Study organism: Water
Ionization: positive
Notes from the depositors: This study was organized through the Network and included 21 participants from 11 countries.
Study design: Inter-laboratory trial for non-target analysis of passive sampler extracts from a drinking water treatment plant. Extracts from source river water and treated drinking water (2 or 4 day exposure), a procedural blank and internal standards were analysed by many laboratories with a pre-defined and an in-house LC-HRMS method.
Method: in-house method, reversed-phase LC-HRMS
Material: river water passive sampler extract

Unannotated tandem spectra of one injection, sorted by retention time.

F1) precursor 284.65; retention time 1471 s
#1 (81.0685 780)
#2 (95.0825 683)
#3 (105.0663 831)
#4 (105.0691 916)
#5 (107.0833 673)
#6 (119.0851 891)
#7 (129.0695 664)
#8 (131.0838 855)
#9 (133.0958 664)
#10 (133.0991 796)
#11 (145.0972 906)
#12 (157.0970 999)
#13 (157.1023 759)
#14 (267.1407 849)

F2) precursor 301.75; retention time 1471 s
#1 (95.0839 648)
#2 (105.0677 723)
#3 (107.0847 630)
#4 (119.0821 999)
#5 (121.0974 607)
#6 (133.0974 715)
#7 (135.1150 571)
#8 (143.0834 636)
#9 (145.1006 867)
#10 (157.0970 886)
#11 (159.1147 820)
#12 (169.0986 585)
#13 (171.1127 619)
#14 (183.1152 539)

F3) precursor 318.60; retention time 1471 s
#1 (69.0677 23)
#2 (69.0700 21)
#3 (119.0836 20)
#4 (121.0974 20)
#5 (147.1149 21)
#6 (165.0466 999)
#7 (166.0473 65)
#8 (166.0509 66)
#9 (167.0419 33)
#10 (189.1619 23)
#11 (205.0428 130)
#12 (303.1496 55)
#13 (303.1544 49)

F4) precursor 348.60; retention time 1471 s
#1 (95.0839 785)
#2 (107.0804 652)
#3 (107.0833 930)
#4 (109.0990 631)
#5 (119.0851 999)
#6 (121.0974 733)
#7 (133.0991 694)
#8 (135.0775 740)
#9 (147.1149 596)
#10 (157.1006 611)
#11 (159.1129 770)
#12 (171.1109 622)
#13 (171.1145 677)
#14 (173.1313 603)

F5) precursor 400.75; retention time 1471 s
#1 (105.0691 799)
#2 (107.0847 999)
#3 (109.0990 894)
#4 (119.0821 726)
#5 (121.0974 851)
#6 (123.1142 833)
#7 (133.0991 747)
#8 (147.1132 693)
#9 (157.1006 768)
#10 (159.1129 846)
#11 (175.1080 708)
#12 (377.2084 713)
#13 (381.2026 786)
#14 (393.2360 802)

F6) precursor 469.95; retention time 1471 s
#1 (159.1165 469)
#2 (236.1439 528)
#3 (236.1504 742)
#4 (439.2525 461)
#5 (441.2261 460)
#6 (443.2603 552)
#7 (453.2531 465)
#8 (455.2249 519)
#9 (457.2280 483)
#10 (459.2175 458)
#11 (463.2365 476)
#12 (465.2238 579)
#13 (466.3116 999)
#14 (466.3176 893)

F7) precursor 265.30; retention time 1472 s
#1 (105.0648 567)
#2 (105.0677 999)
#3 (107.0847 711)
#4 (119.0821 680)
#5 (131.0838 777)
#6 (133.0991 611)
#7 (143.0851 814)
#8 (145.0972 710)
#9 (145.1006 652)
#10 (157.0970 897)
#11 (157.1006 659)
#12 (169.1004 614)
#13 (171.1145 727)
#14 (256.2963 714)

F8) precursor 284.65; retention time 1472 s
#1 (105.0691 999)
#2 (107.0862 617)
#3 (109.0975 617)
#4 (119.0851 737)
#5 (131.0822 678)
#6 (133.0974 633)
#7 (143.0834 647)
#8 (145.0989 768)
#9 (157.0988 862)
#10 (157.1023 853)
#11 (159.1147 631)
#12 (171.1164 652)
#13 (267.1338 780)
#14 (267.1384 675)

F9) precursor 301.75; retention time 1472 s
#1 (81.0685 601)
#2 (105.0663 760)
#3 (105.0691 728)
#4 (107.0818 639)
#5 (107.0847 634)
#6 (119.0821 999)
#7 (119.0867 759)
#8 (121.0974 662)
#9 (133.0991 904)
#10 (145.0989 820)
#11 (157.0970 585)
#12 (159.1129 614)
#13 (171.1145 723)
#14 (183.1171 663)

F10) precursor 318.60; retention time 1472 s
#1 (69.0689 21)
#2 (119.0836 23)
#3 (133.0974 23)
#4 (147.1149 21)
#5 (165.0466 999)
#6 (166.0491 58)
#7 (167.0419 28)
#8 (189.1619 31)
#9 (205.0408 132)
#10 (213.1607 25)
#11 (231.1696 29)
#12 (231.1738 27)
#13 (303.1496 58)

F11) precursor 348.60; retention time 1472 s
#1 (81.0672 545)
#2 (107.0804 681)
#3 (107.0833 577)
#4 (109.0990 609)
#5 (119.0821 999)
#6 (119.0851 810)
#7 (121.0990 668)
#8 (131.0854 591)
#9 (133.0974 665)
#10 (143.0817 512)
#11 (145.0972 783)
#12 (157.1006 555)
#13 (173.0944 499)
#14 (339.1890 512)

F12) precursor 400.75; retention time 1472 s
#1 (105.0677 665)
#2 (107.0833 883)
#3 (119.0821 999)
#4 (121.0974 833)
#5 (123.0783 722)
#6 (133.0974 758)
#7 (133.1007 874)
#8 (135.0791 878)
#9 (145.0989 863)
#10 (157.0970 696)
#11 (159.1129 868)
#12 (171.1145 774)
#13 (173.1295 699)
#14 (383.2171 785)

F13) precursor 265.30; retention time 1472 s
#1 (91.0522 514)
#2 (105.0663 643)
#3 (105.0692 999)
#4 (107.0819 650)
#5 (119.0836 903)
#6 (131.0822 492)
#7 (131.0854 622)
#8 (133.0959 490)
#9 (143.0834 845)
#10 (145.0972 857)
#11 (157.0988 691)
#12 (169.0986 554)
#13 (171.1146 626)
#14 (256.2964 541)

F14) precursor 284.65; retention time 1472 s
#1 (81.0672 731)
#2 (105.0677 919)
#3 (107.0833 675)
#4 (119.0836 909)
#5 (121.1005 615)
#6 (131.0838 999)
#7 (133.0991 862)
#8 (143.0834 737)
#9 (145.0972 866)
#10 (145.1006 907)
#11 (157.0953 672)
#12 (157.1006 703)
#13 (159.1130 653)
#14 (267.1338 681)

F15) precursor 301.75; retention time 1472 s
#1 (55.0542 505)
#2 (85.0641 562)
#3 (105.0677 999)
#4 (107.0819 568)
#5 (107.0848 626)
#6 (109.0990 509)
#7 (119.0836 760)
#8 (133.0959 580)
#9 (133.0991 489)
#10 (143.0851 594)
#11 (145.0972 746)
#12 (147.1149 507)
#13 (157.1006 494)
#14 (171.1127 568)

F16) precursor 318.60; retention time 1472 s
#1 (69.0689 25)
#2 (119.0821 29)
#3 (133.1007 24)
#4 (147.1149 33)
#5 (165.0466 999)
#6 (166.0473 58)
#7 (167.0438 24)
#8 (189.1619 51)
#9 (205.0428 130)
#10 (213.1607 39)
#11 (213.1648 29)
#12 (231.1718 44)
#13 (303.1496 65)
#14 (303.1545 46)

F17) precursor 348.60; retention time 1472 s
#1 (95.0839 638)
#2 (105.0663 734)
#3 (107.0848 778)
#4 (109.0990 742)
#5 (119.0836 875)
#6 (121.0975 786)
#7 (121.1005 779)
#8 (133.0991 840)
#9 (135.0775 629)
#10 (145.0989 886)
#11 (157.0988 999)
#12 (159.1147 724)
#13 (171.1127 781)
#14 (211.1445 626)

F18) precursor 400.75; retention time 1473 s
#1 (107.0833 925)
#2 (109.0990 917)
#3 (119.0836 902)
#4 (121.0990 879)
#5 (133.0975 999)
#6 (135.0791 743)
#7 (145.1006 895)
#8 (147.1149 712)
#9 (157.0988 783)
#10 (159.1147 865)
#11 (171.1164 598)
#12 (173.0907 598)
#13 (377.2167 604)
#14 (383.2172 659)

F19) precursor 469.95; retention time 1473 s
#1 (107.0848 142)
#2 (236.1482 463)
#3 (236.1526 301)
#4 (439.2379 153)
#5 (448.2993 246)
#6 (448.3053 204)
#7 (453.2144 131)
#8 (466.3026 424)
#9 (466.3116 750)
#10 (466.3177 999)
#11 (467.3065 254)
#12 (467.3126 261)
#13 (467.3247 210)
#14 (467.3308 134)

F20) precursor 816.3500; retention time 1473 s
#1 (641.2546 862)
#2 (659.2686 773)
#3 (659.3335 799)
#4 (663.3301 725)
#5 (671.2832 923)
#6 (673.3326 735)
#7 (677.2618 819)
#8 (679.2874 817)
#9 (689.2726 745)
#10 (701.2924 783)
#11 (702.2630 999)
#12 (715.3447 799)
#13 (747.3905 720)
#14 (767.3610 834)

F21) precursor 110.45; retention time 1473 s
#1 (55.0532 170)
#2 (55.9338 930)
#3 (57.9337 999)
#4 (58.0641 991)
#5 (59.0719 299)
#6 (59.9295 422)
#7 (62.9277 535)
#8 (65.0377 171)
#9 (71.9284 652)
#10 (72.9356 819)
#11 (77.0370 360)
#12 (79.0511 217)
#13 (81.9366 586)
#14 (91.0522 279)

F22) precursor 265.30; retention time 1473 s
#1 (93.0687 618)
#2 (105.0677 999)
#3 (107.0833 628)
#4 (119.0821 828)
#5 (131.0838 789)
#6 (143.0817 917)
#7 (145.0972 832)
#8 (155.0818 623)
#9 (155.0853 669)
#10 (157.0988 823)
#11 (159.1130 820)
#12 (169.0968 702)
#13 (256.2941 625)
#14 (256.2986 594)

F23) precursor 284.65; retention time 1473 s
#1 (95.0826 484)
#2 (105.0677 999)
#3 (107.0833 645)
#4 (119.0852 902)
#5 (131.0822 691)
#6 (133.0991 646)
#7 (143.0834 572)
#8 (145.0989 908)
#9 (147.1149 535)
#10 (157.0971 579)
#11 (159.1147 514)
#12 (171.1109 569)
#13 (181.0976 473)
#14 (267.1361 544)

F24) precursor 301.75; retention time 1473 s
#1 (85.0641 999)
#2 (91.0522 665)
#3 (105.0663 878)
#4 (105.0692 955)
#5 (107.0833 790)
#6 (119.0836 973)
#7 (133.0975 766)
#8 (133.1007 732)
#9 (143.0834 633)
#10 (145.0989 760)
#11 (157.0988 676)
#12 (159.1130 658)
#13 (171.1146 612)
#14 (213.1587 839)

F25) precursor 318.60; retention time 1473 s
#1 (69.0689 30)
#2 (119.0836 28)
#3 (147.1149 31)
#4 (165.0466 999)
#5 (166.0473 52)
#6 (167.0420 26)
#7 (189.1619 37)
#8 (205.0408 147)
#9 (213.1607 34)
#10 (231.1696 34)
#11 (231.1739 39)
#12 (300.0605 62)
#13 (303.1521 72)
#14 (315.0833 36)

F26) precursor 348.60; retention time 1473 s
#1 (95.0826 639)
#2 (105.0677 856)
#3 (105.0706 629)
#4 (107.0833 852)
#5 (119.0836 999)
#6 (121.0975 672)
#7 (133.0975 637)
#8 (145.0955 594)
#9 (145.1023 903)
#10 (157.0971 659)
#11 (157.1006 681)
#12 (159.1147 644)
#13 (171.1146 642)
#14 (185.1307 817)

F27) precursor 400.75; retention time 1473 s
#1 (95.0839 592)
#2 (105.0677 645)
#3 (107.0848 999)
#4 (109.0990 608)
#5 (119.0836 715)
#6 (121.0975 714)
#7 (121.1021 625)
#8 (133.0959 699)
#9 (133.0991 746)
#10 (135.0775 599)
#11 (145.0989 751)
#12 (157.0988 679)
#13 (381.2383 620)
#14 (387.2153 583)

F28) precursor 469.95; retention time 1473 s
#1 (236.1461 530)
#2 (439.2408 98)
#3 (443.2544 112)
#4 (445.2310 100)
#5 (448.2964 221)
#6 (448.3023 191)
#7 (448.3083 183)
#8 (449.3016 111)
#9 (449.3076 100)
#10 (466.2935 115)
#11 (466.3147 999)
#12 (466.3359 127)
#13 (467.2944 121)
#14 (467.3156 227)

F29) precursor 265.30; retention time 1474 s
#1 (105.0678 999)
#2 (107.0819 613)
#3 (107.0848 653)
#4 (117.0685 621)
#5 (119.0837 989)
#6 (131.0839 829)
#7 (133.0992 770)
#8 (143.0818 825)
#9 (145.0973 839)
#10 (145.1007 695)
#11 (157.1024 982)
#12 (159.1149 614)
#13 (159.1184 595)
#14 (171.1147 631)

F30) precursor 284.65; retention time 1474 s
#1 (81.0673 591)
#2 (93.0687 588)
#3 (105.0664 765)
#4 (105.0692 866)
#5 (107.0834 728)
#6 (119.0822 999)
#7 (123.0769 600)
#8 (131.0807 576)
#9 (133.1008 578)
#10 (145.0956 581)
#11 (145.1007 804)
#12 (157.0989 673)
#13 (159.1113 638)
#14 (171.1147 707)

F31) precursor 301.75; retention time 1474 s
#1 (81.0673 859)
#2 (85.0629 999)
#3 (91.0523 777)
#4 (93.0687 709)
#5 (105.0678 961)
#6 (107.0819 796)
#7 (119.0837 873)
#8 (133.0959 733)
#9 (133.0992 862)
#10 (145.0990 890)
#11 (145.1024 699)
#12 (147.1150 884)
#13 (171.1128 895)
#14 (213.1588 691)

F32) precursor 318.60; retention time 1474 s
#1 (119.0822 49)
#2 (133.1008 48)
#3 (147.1150 56)
#4 (165.0467 999)
#5 (166.0474 63)
#6 (189.1601 65)
#7 (205.0409 150)
#8 (213.1609 41)
#9 (213.1650 42)
#10 (231.1719 72)
#11 (300.0607 204)
#12 (303.1450 58)
#13 (303.1523 67)
#14 (315.0835 106)

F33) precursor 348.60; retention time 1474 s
#1 (81.0673 607)
#2 (105.0678 690)
#3 (107.0834 751)
#4 (119.0806 908)
#5 (121.0991 705)
#6 (121.1022 677)
#7 (131.0807 672)
#8 (133.0992 838)
#9 (145.0973 772)
#10 (157.0989 823)
#11 (159.1149 999)
#12 (161.0920 674)
#13 (328.3481 610)
#14 (328.3557 646)

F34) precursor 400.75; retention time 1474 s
#1 (107.0819 739)
#2 (107.0848 938)
#3 (119.0806 820)
#4 (119.0837 977)
#5 (121.0975 956)
#6 (133.0976 912)
#7 (145.0990 807)
#8 (157.0989 723)
#9 (159.1149 999)
#10 (171.1128 771)
#11 (375.2182 736)
#12 (383.2230 825)
#13 (397.2303 776)
#14 (399.2110 755)

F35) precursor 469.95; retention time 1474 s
#1 (109.0991 124)
#2 (236.1484 458)
#3 (437.2368 128)
#4 (441.2324 94)
#5 (443.2459 89)
#6 (443.2607 93)
#7 (448.2997 248)
#8 (449.2930 100)
#9 (452.2886 93)
#10 (455.2343 98)
#11 (466.3120 999)
#12 (467.2704 121)
#13 (467.2826 131)
#14 (467.3099 308)

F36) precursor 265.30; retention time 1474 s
#1 (105.0664 790)
#2 (107.0834 674)
#3 (119.0837 841)
#4 (121.1006 564)
#5 (131.0823 759)
#6 (133.0959 613)
#7 (143.0835 965)
#8 (143.0869 647)
#9 (145.1007 957)
#10 (157.0989 999)
#11 (159.1149 590)
#12 (169.0969 582)
#13 (171.1147 566)
#14 (256.2988 648)

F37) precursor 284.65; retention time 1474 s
#1 (105.0664 671)
#2 (105.0692 999)
#3 (107.0834 627)
#4 (119.0837 906)
#5 (131.0823 649)
#6 (133.0992 694)
#7 (143.0818 600)
#8 (145.0973 737)
#9 (145.1007 668)
#10 (157.0954 604)
#11 (157.0989 792)
#12 (169.0987 747)
#13 (171.1147 782)
#14 (197.1319 629)

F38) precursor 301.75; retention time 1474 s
#1 (85.0616 594)
#2 (95.0840 719)
#3 (105.0678 999)
#4 (107.0834 814)
#5 (119.0806 705)
#6 (119.0837 909)
#7 (121.0991 704)
#8 (131.0807 655)
#9 (131.0871 595)
#10 (133.1008 619)
#11 (143.0835 647)
#12 (145.1024 588)
#13 (171.1128 725)
#14 (197.1299 578)

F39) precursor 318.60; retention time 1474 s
#1 (119.0837 63)
#2 (165.0467 999)
#3 (168.0015 89)
#4 (189.1582 79)
#5 (205.0409 145)
#6 (213.1629 66)
#7 (231.1698 77)
#8 (231.1740 81)
#9 (300.0607 619)
#10 (301.0611 82)
#11 (301.0684 87)
#12 (303.1498 65)
#13 (303.1547 69)
#14 (315.0835 334)

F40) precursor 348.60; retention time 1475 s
#1 (95.0840 725)
#2 (105.0664 662)
#3 (107.0834 999)
#4 (109.0991 639)
#5 (119.0822 810)
#6 (119.0852 766)
#7 (121.0991 799)
#8 (131.0823 646)
#9 (133.0976 883)
#10 (145.1007 862)
#11 (157.0972 690)
#12 (157.1007 656)
#13 (161.0938 690)
#14 (329.1729 750)

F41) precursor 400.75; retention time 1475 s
#1 (107.0819 720)
#2 (107.0848 991)
#3 (119.0837 999)
#4 (119.0868 680)
#5 (121.0975 760)
#6 (121.1006 814)
#7 (133.0976 872)
#8 (145.0990 797)
#9 (157.0989 859)
#10 (159.1166 766)
#11 (171.1165 829)
#12 (173.0927 722)
#13 (173.1297 652)
#14 (377.2088 655)

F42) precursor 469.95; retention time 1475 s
#1 (236.1441 415)
#2 (236.1506 326)
#3 (435.2546 111)
#4 (441.2117 106)
#5 (448.2937 120)
#6 (448.3026 184)
#7 (453.2266 119)
#8 (453.2535 112)
#9 (453.2625 110)
#10 (466.2907 134)
#11 (466.3120 999)
#12 (467.3038 130)
#13 (467.3099 219)
#14 (467.3190 259)

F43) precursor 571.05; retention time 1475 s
#1 (513.2701 565)
#2 (513.2797 564)
#3 (515.2504 659)
#4 (515.2886 519)
#5 (517.2408 508)
#6 (517.2631 849)
#7 (525.2377 521)
#8 (525.2441 612)
#9 (529.2834 558)
#10 (541.1901 859)
#11 (541.2000 999)
#12 (541.2359 512)
#13 (555.2753 516)
#14 (555.2951 546)

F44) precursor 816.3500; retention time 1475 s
#1 (641.2657 810)
#2 (643.2866 672)
#3 (647.2844 775)
#4 (649.2933 664)
#5 (649.3362 730)
#6 (657.2556 775)
#7 (657.2952 735)
#8 (659.2979 752)
#9 (661.3615 649)
#10 (685.3018 689)
#11 (685.3459 999)
#12 (735.3958 836)
#13 (741.3277 682)
#14 (751.3994 672)

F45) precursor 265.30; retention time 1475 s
#1 (105.0678 893)
#2 (107.0834 775)
#3 (119.0822 904)
#4 (129.0681 678)
#5 (131.0823 960)
#6 (133.0976 769)
#7 (143.0835 958)
#8 (145.0974 849)
#9 (157.0972 981)
#10 (159.1131 647)
#11 (169.0988 999)
#12 (171.1147 876)
#13 (216.1413 653)
#14 (256.2966 667)

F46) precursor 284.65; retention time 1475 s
#1 (81.0685 711)
#2 (105.0664 977)
#3 (105.0693 917)
#4 (107.0820 785)
#5 (119.0837 901)
#6 (131.0823 831)
#7 (131.0856 778)
#8 (133.0992 657)
#9 (145.0990 957)
#10 (157.0972 827)
#11 (157.1007 746)
#12 (159.1149 999)
#13 (173.1315 695)
#14 (183.1135 656)

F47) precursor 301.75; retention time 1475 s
#1 (105.0649 745)
#2 (105.0693 946)
#3 (107.0834 985)
#4 (109.0976 722)
#5 (119.0837 880)
#6 (121.0991 999)
#7 (131.0839 791)
#8 (133.0976 833)
#9 (133.1024 953)
#10 (145.0974 750)
#11 (157.0990 735)
#12 (169.0969 728)
#13 (171.1147 886)
#14 (211.1447 731)

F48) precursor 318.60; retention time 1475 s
#1 (121.0976 36)
#2 (165.0468 468)
#3 (168.0015 116)
#4 (189.1602 44)
#5 (205.0390 68)
#6 (205.0430 60)
#7 (213.1630 35)
#8 (231.1741 46)
#9 (300.0608 999)
#10 (301.0660 122)
#11 (303.1475 41)
#12 (303.1548 37)
#13 (315.0836 551)
#14 (316.0912 84)

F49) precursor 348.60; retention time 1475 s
#1 (95.0840 701)
#2 (105.0678 849)
#3 (107.0820 990)
#4 (107.0849 831)
#5 (109.0976 640)
#6 (119.0822 999)
#7 (121.0991 902)
#8 (131.0839 633)
#9 (131.0872 637)
#10 (133.0992 965)
#11 (135.0793 804)
#12 (145.0990 774)
#13 (157.0990 751)
#14 (159.1149 668)

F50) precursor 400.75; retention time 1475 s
#1 (107.0820 941)
#2 (109.1005 674)
#3 (119.0837 999)
#4 (121.1007 788)
#5 (133.0976 828)
#6 (135.0776 714)
#7 (135.0809 716)
#8 (145.0990 834)
#9 (149.0935 807)
#10 (157.0990 694)
#11 (159.1149 937)
#12 (161.0920 660)
#13 (171.1147 708)
#14 (173.1297 656)

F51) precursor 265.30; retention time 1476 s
#1 (105.0664 674)
#2 (105.0693 715)
#3 (107.0849 753)
#4 (119.0822 999)
#5 (131.0823 882)
#6 (133.0992 660)
#7 (143.0819 863)
#8 (145.0974 822)
#9 (145.1007 787)
#10 (157.0955 605)
#11 (157.1007 723)
#12 (169.1006 667)
#13 (197.1299 594)
#14 (216.1351 727)

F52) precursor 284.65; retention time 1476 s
#1 (105.0664 586)
#2 (105.0693 706)
#3 (107.0805 506)
#4 (107.0834 594)
#5 (119.0837 873)
#6 (131.0839 553)
#7 (133.0992 802)
#8 (143.0819 626)
#9 (145.0990 999)
#10 (157.0972 709)
#11 (159.0777 509)
#12 (159.1167 572)
#13 (171.1147 514)
#14 (183.1135 506)

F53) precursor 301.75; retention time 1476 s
#1 (81.0685 601)
#2 (105.0678 858)
#3 (105.0707 795)
#4 (107.0834 998)
#5 (109.0991 642)
#6 (119.0837 910)
#7 (131.0823 786)
#8 (133.1008 618)
#9 (143.0869 730)
#10 (145.0974 793)
#11 (157.0990 999)
#12 (159.1149 820)
#13 (173.0946 683)
#14 (209.1300 610)

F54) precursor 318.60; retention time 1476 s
#1 (105.0664 20)
#2 (107.0834 21)
#3 (119.0822 20)
#4 (157.0990 22)
#5 (165.0468 190)
#6 (168.0034 143)
#7 (205.0390 38)
#8 (205.0430 39)
#9 (300.0608 999)
#10 (301.0636 139)
#11 (315.0861 567)
#12 (316.0862 77)

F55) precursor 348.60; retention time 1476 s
#1 (95.0840 703)
#2 (105.0678 876)
#3 (107.0849 779)
#4 (119.0837 999)
#5 (121.0991 668)
#6 (131.0839 716)
#7 (131.0872 719)
#8 (133.0976 796)
#9 (135.0809 671)
#10 (145.0990 941)
#11 (157.0972 783)
#12 (159.1149 770)
#13 (173.1315 680)
#14 (209.1320 771)

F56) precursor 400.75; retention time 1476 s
#1 (95.0840 742)
#2 (107.0834 708)
#3 (109.0991 573)
#4 (119.0822 676)
#5 (119.0853 743)
#6 (121.0960 565)
#7 (121.1007 813)
#8 (133.1008 999)
#9 (135.0776 590)
#10 (145.0990 601)
#11 (159.1131 634)
#12 (159.1167 593)
#13 (373.1978 581)
#14 (383.2176 577)

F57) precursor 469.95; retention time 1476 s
#1 (145.0990 305)
#2 (236.1398 295)
#3 (236.1485 560)
#4 (437.2574 319)
#5 (439.2501 331)
#6 (448.2938 292)
#7 (451.2235 294)
#8 (453.2506 336)
#9 (457.2285 304)
#10 (465.2546 292)
#11 (466.3091 999)
#12 (466.3181 699)
#13 (466.3303 326)
#14 (467.3252 356)

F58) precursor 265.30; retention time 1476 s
#1 (105.0678 999)
#2 (119.0837 909)
#3 (131.0839 783)
#4 (133.0959 525)
#5 (133.0992 485)
#6 (143.0835 813)
#7 (145.0973 824)
#8 (155.0801 600)
#9 (157.0989 792)
#10 (159.1166 496)
#11 (169.0987 513)
#12 (171.1110 491)
#13 (171.1165 561)
#14 (216.1350 681)

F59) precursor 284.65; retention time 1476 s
#1 (105.0692 954)
#2 (107.0848 719)
#3 (119.0806 768)
#4 (119.0837 790)
#5 (131.0823 901)
#6 (133.0992 999)
#7 (143.0835 728)
#8 (145.0973 689)
#9 (145.1007 731)
#10 (157.0989 771)
#11 (159.1131 559)
#12 (171.1128 602)
#13 (171.1165 636)
#14 (195.1147 584)

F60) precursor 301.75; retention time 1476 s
#1 (91.0523 839)
#2 (105.0678 772)
#3 (107.0834 896)
#4 (119.0806 874)
#5 (119.0852 906)
#6 (133.0959 752)
#7 (143.0818 999)
#8 (157.0989 832)
#9 (159.1131 762)
#10 (171.1147 684)
#11 (183.1154 774)
#12 (195.1127 699)
#13 (195.1166 747)
#14 (297.1762 712)

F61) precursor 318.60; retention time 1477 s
#1 (165.0467 99)
#2 (168.0033 138)
#3 (300.0607 999)
#4 (301.0635 138)
#5 (315.0860 587)
#6 (316.0886 77)

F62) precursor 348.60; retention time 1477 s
#1 (95.0840 640)
#2 (105.0678 655)
#3 (107.0834 779)
#4 (109.0976 696)
#5 (119.0837 892)
#6 (119.0868 767)
#7 (121.0975 724)
#8 (131.0823 999)
#9 (133.0992 616)
#10 (145.1007 724)
#11 (157.0989 699)
#12 (159.1131 672)
#13 (171.1147 999)
#14 (329.1729 685)

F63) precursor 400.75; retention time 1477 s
#1 (107.0819 737)
#2 (107.0848 564)
#3 (109.0990 999)
#4 (119.0837 660)
#5 (121.0975 795)
#6 (133.0992 818)
#7 (133.1024 539)
#8 (145.0990 779)
#9 (147.1167 557)
#10 (157.1007 588)
#11 (159.1131 710)
#12 (173.1315 561)
#13 (383.2092 545)
#14 (395.2210 688)

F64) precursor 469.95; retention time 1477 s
#1 (109.0990 598)
#2 (133.0992 523)
#3 (236.1462 590)
#4 (437.2661 559)
#5 (439.2676 535)
#6 (441.2442 501)
#7 (443.2015 498)
#8 (449.2365 500)
#9 (455.2733 545)
#10 (457.1864 483)
#11 (466.3089 999)
#12 (466.3210 533)
#13 (467.2735 571)
#14 (467.3190 513)

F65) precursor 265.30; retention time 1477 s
#1 (105.0678 955)
#2 (107.0834 720)
#3 (119.0822 978)
#4 (129.0665 660)
#5 (131.0823 735)
#6 (143.0835 999)
#7 (143.0869 671)
#8 (145.0990 836)
#9 (145.1024 798)
#10 (157.0972 682)
#11 (157.1007 750)
#12 (159.1166 851)
#13 (216.1330 905)
#14 (216.1371 802)

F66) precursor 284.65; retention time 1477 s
#1 (81.0685 479)
#2 (105.0678 750)
#3 (105.0707 565)
#4 (107.0834 680)
#5 (119.0822 999)
#6 (119.0852 631)
#7 (131.0823 803)
#8 (133.0975 469)
#9 (143.0802 454)
#10 (145.0990 684)
#11 (157.0972 480)
#12 (159.1184 522)
#13 (171.1183 468)
#14 (185.1289 540)

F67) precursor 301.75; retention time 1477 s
#1 (105.0678 542)
#2 (105.0721 534)
#3 (107.0819 508)
#4 (107.0848 608)
#5 (119.0822 720)
#6 (131.0807 774)
#7 (131.0839 999)
#8 (133.0992 589)
#9 (143.0869 518)
#10 (159.1149 526)
#11 (171.1128 583)
#12 (195.1147 521)
#13 (285.1441 507)
#14 (299.1980 563)

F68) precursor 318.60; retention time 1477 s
#1 (135.0433 22)
#2 (165.0449 48)
#3 (165.0485 45)
#4 (168.0033 135)
#5 (300.0632 999)
#6 (301.0611 120)
#7 (301.0684 116)
#8 (302.0679 26)
#9 (315.0860 566)
#10 (316.0836 66)
#11 (316.0886 80)
#12 (316.0960 51)
#13 (316.1010 25)

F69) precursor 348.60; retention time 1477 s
#1 (95.0826 611)
#2 (105.0663 642)
#3 (107.0834 929)
#4 (109.0990 612)
#5 (119.0822 820)
#6 (121.0975 724)
#7 (131.0807 956)
#8 (131.0839 999)
#9 (133.0992 937)
#10 (145.1007 755)
#11 (147.1133 739)
#12 (157.0989 770)
#13 (173.1315 663)
#14 (341.2090 607)

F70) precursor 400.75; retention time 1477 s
#1 (95.0826 832)
#2 (105.0678 847)
#3 (107.0834 999)
#4 (109.0990 903)
#5 (119.0822 964)
#6 (119.0852 809)
#7 (121.0991 962)
#8 (133.0992 907)
#9 (133.1024 867)
#10 (145.0990 994)
#11 (159.1149 814)
#12 (379.2237 816)
#13 (383.2175 943)
#14 (385.2098 952)

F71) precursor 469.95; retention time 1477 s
#1 (109.0976 896)
#2 (121.0975 842)
#3 (439.2411 709)
#4 (441.2353 961)
#5 (443.2045 999)
#6 (455.2313 884)
#7 (455.2792 771)
#8 (457.2554 800)
#9 (459.2359 730)
#10 (466.3120 817)
#11 (466.3180 730)
#12 (466.3241 881)
#13 (467.2704 758)
#14 (467.2765 848)

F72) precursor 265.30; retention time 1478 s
#1 (105.0692 721)
#2 (119.0822 730)
#3 (119.0852 710)
#4 (129.0681 612)
#5 (131.0823 742)
#6 (131.0855 639)
#7 (133.0992 591)
#8 (143.0818 752)
#9 (145.0990 999)
#10 (155.0836 685)
#11 (157.0989 958)
#12 (159.1131 618)
#13 (216.1330 649)
#14 (216.1371 590)

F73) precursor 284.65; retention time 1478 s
#1 (91.0549 581)
#2 (105.0678 847)
#3 (107.0819 766)
#4 (107.0848 613)
#5 (119.0822 709)
#6 (119.0852 764)
#7 (121.1006 609)
#8 (131.0839 999)
#9 (133.0975 954)
#10 (135.0776 576)
#11 (145.0956 723)
#12 (145.0990 653)
#13 (157.0954 646)
#14 (159.1149 677)

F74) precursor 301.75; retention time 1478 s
#1 (105.0678 921)
#2 (105.0707 673)
#3 (107.0848 716)
#4 (119.0837 772)
#5 (121.0991 655)
#6 (131.0823 926)
#7 (131.0855 939)
#8 (135.0809 808)
#9 (145.0956 783)
#10 (145.0990 987)
#11 (157.0972 754)
#12 (157.1007 788)
#13 (159.1149 664)
#14 (285.1465 999)

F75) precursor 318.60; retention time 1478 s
#1 (119.0837 23)
#2 (135.0433 28)
#3 (165.0413 27)
#4 (165.0449 28)
#5 (165.0503 24)
#6 (168.0033 146)
#7 (300.0631 999)
#8 (301.0659 130)
#9 (315.0860 659)
#10 (316.0861 64)
#11 (316.0910 82)

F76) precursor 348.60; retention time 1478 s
#1 (95.0826 398)
#2 (105.0663 464)
#3 (105.0692 416)
#4 (107.0819 405)
#5 (109.0990 484)
#6 (119.0837 470)
#7 (121.0991 484)
#8 (131.0807 627)
#9 (131.0839 999)
#10 (133.0992 520)
#11 (145.0990 581)
#12 (147.1150 420)
#13 (157.0989 639)
#14 (159.1131 399)

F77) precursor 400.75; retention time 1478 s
#1 (81.0673 627)
#2 (107.0848 854)
#3 (109.1005 688)
#4 (119.0837 999)
#5 (121.0975 964)
#6 (133.0992 816)
#7 (145.0973 646)
#8 (145.1007 722)
#9 (147.1133 727)
#10 (159.1113 886)
#11 (173.1315 629)
#12 (197.1319 672)
#13 (385.2318 695)
#14 (387.2128 622)

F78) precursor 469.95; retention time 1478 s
#1 (121.0991 849)
#2 (439.2499 768)
#3 (441.2265 734)
#4 (441.2560 841)
#5 (443.2488 824)
#6 (445.2224 999)
#7 (451.2114 731)
#8 (451.2353 846)
#9 (451.2800 898)
#10 (453.2565 831)
#11 (453.3013 754)
#12 (457.2524 751)
#13 (459.2720 768)
#14 (461.2568 859)

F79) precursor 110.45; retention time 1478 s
#1 (55.0532 146)
#2 (55.9327 804)
#3 (57.9337 999)
#4 (58.0641 728)
#5 (59.0719 362)
#6 (59.9296 333)
#7 (62.9277 402)
#8 (65.0377 169)
#9 (71.9284 606)
#10 (72.9357 681)
#11 (77.0371 305)
#12 (79.0524 209)
#13 (81.9354 595)
#14 (91.0523 283)

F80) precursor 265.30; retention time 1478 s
#1 (105.0663 840)
#2 (105.0692 765)
#3 (119.0822 882)
#4 (131.0823 658)
#5 (133.0975 628)
#6 (143.0835 679)
#7 (145.1007 999)
#8 (157.0972 647)
#9 (157.1007 622)
#10 (171.1128 625)
#11 (199.0723 732)
#12 (199.0762 709)
#13 (216.1350 751)
#14 (256.2965 680)

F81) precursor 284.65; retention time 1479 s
#1 (105.0649 522)
#2 (105.0692 682)
#3 (107.0834 580)
#4 (107.0863 585)
#5 (119.0837 999)
#6 (131.0823 932)
#7 (133.0975 572)
#8 (143.0801 634)
#9 (143.0835 500)
#10 (145.0990 813)
#11 (157.0972 679)
#12 (157.1007 910)
#13 (159.1149 682)
#14 (171.1092 661)

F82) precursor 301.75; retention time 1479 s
#1 (105.0692 626)
#2 (119.0806 684)
#3 (119.0852 718)
#4 (131.0807 730)
#5 (131.0839 896)
#6 (133.0975 499)
#7 (133.1008 521)
#8 (145.1007 509)
#9 (157.0954 540)
#10 (157.1007 631)
#11 (169.0987 547)
#12 (183.1135 525)
#13 (285.1393 609)
#14 (285.1465 999)

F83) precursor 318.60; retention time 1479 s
#1 (105.0678 27)
#2 (119.0822 23)
#3 (165.0449 30)
#4 (165.0485 28)
#5 (168.0015 118)
#6 (168.0051 128)
#7 (183.1154 22)
#8 (300.0607 999)
#9 (301.0611 98)
#10 (301.0659 138)
#11 (313.1800 25)
#12 (315.0835 539)
#13 (316.0885 82)
#14 (316.1010 26)

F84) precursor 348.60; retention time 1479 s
#1 (105.0678 824)
#2 (107.0863 768)
#3 (109.0976 589)
#4 (119.0837 806)
#5 (121.1006 696)
#6 (131.0839 999)
#7 (133.0975 705)
#8 (133.1008 598)
#9 (145.0990 871)
#10 (145.1024 577)
#11 (157.0989 585)
#12 (159.1149 880)
#13 (171.1147 664)
#14 (183.1154 664)

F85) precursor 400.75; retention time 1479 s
#1 (95.0853 648)
#2 (107.0805 628)
#3 (119.0822 999)
#4 (121.1006 738)
#5 (133.0992 893)
#6 (135.0792 909)
#7 (145.0990 962)
#8 (157.0989 620)
#9 (159.1131 637)
#10 (159.1166 826)
#11 (161.1311 688)
#12 (381.2056 606)
#13 (387.2045 609)
#14 (395.2238 745)

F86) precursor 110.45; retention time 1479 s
#1 (55.9338 772)
#2 (57.9337 999)
#3 (58.0641 811)
#4 (59.0719 231)
#5 (59.9285 353)
#6 (62.9277 420)
#7 (65.0366 164)
#8 (65.0389 165)
#9 (71.9273 581)
#10 (72.9369 737)
#11 (77.0371 328)
#12 (79.0537 148)
#13 (81.9367 568)
#14 (91.0523 278)

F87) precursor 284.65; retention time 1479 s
#1 (55.0532 506)
#2 (105.0678 531)
#3 (107.0848 638)
#4 (119.0837 666)
#5 (131.0823 913)
#6 (131.0855 999)
#7 (133.1024 520)
#8 (143.0835 582)
#9 (145.1007 630)
#10 (157.1007 528)
#11 (159.1149 663)
#12 (169.0969 504)
#13 (171.1147 536)
#14 (183.1135 679)

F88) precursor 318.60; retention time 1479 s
#1 (119.0837 52)
#2 (153.0171 61)
#3 (157.1007 57)
#4 (168.0051 136)
#5 (199.0742 76)
#6 (199.0802 50)
#7 (227.0664 65)
#8 (227.0706 82)
#9 (300.0608 999)
#10 (301.0611 180)
#11 (301.0659 150)
#12 (315.0860 629)
#13 (316.0886 118)
#14 (316.0961 68)

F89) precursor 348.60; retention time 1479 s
#1 (107.0819 559)
#2 (107.0863 411)
#3 (119.0837 779)
#4 (121.1006 531)
#5 (131.0823 999)
#6 (133.0976 647)
#7 (135.0776 519)
#8 (143.0818 414)
#9 (145.0990 439)
#10 (147.1150 412)
#11 (157.0989 565)
#12 (159.1149 612)
#13 (171.1147 467)
#14 (331.1958 455)

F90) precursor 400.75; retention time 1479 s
#1 (95.0840 786)
#2 (107.0834 999)
#3 (109.0991 717)
#4 (119.0852 948)
#5 (121.0991 758)
#6 (121.1022 607)
#7 (133.1008 610)
#8 (135.0809 674)
#9 (145.0973 707)
#10 (147.1150 622)
#11 (157.0989 567)
#12 (159.1131 770)
#13 (161.0938 666)
#14 (171.1147 632)

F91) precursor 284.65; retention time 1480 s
#1 (81.0685 655)
#2 (95.0854 555)
#3 (105.0692 978)
#4 (107.0848 640)
#5 (119.0837 847)
#6 (121.0991 581)
#7 (131.0839 999)
#8 (133.0976 574)
#9 (145.0973 727)
#10 (157.0989 803)
#11 (159.1113 553)
#12 (159.1166 794)
#13 (183.1192 551)
#14 (215.1043 648)
